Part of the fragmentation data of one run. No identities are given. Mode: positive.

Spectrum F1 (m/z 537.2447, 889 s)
strong (>30%): 255.109
medium (5-30%): 197.083 213.069 256.106 374.279 433.310 491.325
weak (<5%): 375.241 417.229 434.366 477.305 492.376

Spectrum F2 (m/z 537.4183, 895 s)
strong (>30%): 255.104
medium (5-30%): 197.101 213.059 253.068 256.080
weak (<5%): 194.996 199.108 374.127 375.239 477.317 491.385

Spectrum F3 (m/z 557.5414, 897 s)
strong (>30%): 555.238
medium (5-30%): 275.115 298.281 303.151 315.174 337.169 347.325 371.177 372.156 424.328 431.182 441.263 459.266 497.250 510.275 511.254 521.303 537.395 538.384 539.390 540.329 541.233

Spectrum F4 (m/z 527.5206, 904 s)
strong (>30%): 255.110 384.197 491.331 508.341 509.337 525.389
medium (5-30%): 197.072 213.098 256.072 283.186 327.190 357.158 385.237 407.276 433.275 467.281 468.291 483.431 490.384 492.345 507.881 511.347

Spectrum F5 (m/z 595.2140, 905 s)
strong (>30%): 313.148
medium (5-30%): 255.101 271.144 314.153
weak (<5%): 213.107 256.157 272.123 273.115 315.173 537.250 577.327

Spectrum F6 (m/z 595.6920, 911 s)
strong (>30%): 313.170
medium (5-30%): 255.105 271.109 314.184
weak (<5%): 213.001 256.137 315.218

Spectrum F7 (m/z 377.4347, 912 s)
strong (>30%): 251.160 293.199
medium (5-30%): 183.132 185.154 197.161 199.138 211.129 213.140 223.162 227.170 237.148 252.175 253.163 265.181 269.240 279.187 283.239 294.214 297.216 307.206 308.192 335.220

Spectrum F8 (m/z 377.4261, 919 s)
strong (>30%): 251.131 293.198
medium (5-30%): 183.118 185.156 197.076 199.151 209.108 211.140 213.151 223.119 237.143 249.163 252.192 253.137 265.169 269.206 279.156 283.208 294.197 297.259 307.174 335.253

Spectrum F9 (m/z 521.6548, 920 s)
strong (>30%): 239.067 461.345
medium (5-30%): 240.095 266.162 405.177 462.328 463.344 477.181 505.141
weak (<5%): 270.211 293.053 322.113 349.362 364.241 365.140 392.300 409.287 438.301 462.093 475.295 497.178 502.779

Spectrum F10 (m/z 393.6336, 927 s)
strong (>30%): 268.128 269.147
medium (5-30%): 199.081 211.130 251.122 267.127 270.139 335.185
weak (<5%): 173.117 195.052 197.116 223.194 241.132 249.098 265.199 283.256 291.249 297.251 309.137 323.140 336.251 375.240

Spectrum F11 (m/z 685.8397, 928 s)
strong (>30%): 252.084 403.179 617.522 625.522 643.366 647.523 667.584
medium (5-30%): 405.240 582.605 599.293 638.365

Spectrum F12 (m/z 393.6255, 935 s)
strong (>30%): 268.152 269.164
medium (5-30%): 199.078 211.139 251.189 267.185 309.230 335.189 375.278
weak (<5%): 173.068 185.116 213.132 227.167 241.185 249.156 253.118 265.262 270.156 283.214 291.174 323.200 336.238

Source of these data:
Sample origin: Fungi
Instrument: amaZon X
Preparation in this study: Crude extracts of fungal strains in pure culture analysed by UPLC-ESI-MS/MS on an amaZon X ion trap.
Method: UPLC-ESI-MS/MS, amaZon X
Setting: root endosphere isolate
Material: crude extract of pure fungal culture
Study: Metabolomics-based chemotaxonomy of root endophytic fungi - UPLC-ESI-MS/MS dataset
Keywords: Endophytes, Fungi
MassIVE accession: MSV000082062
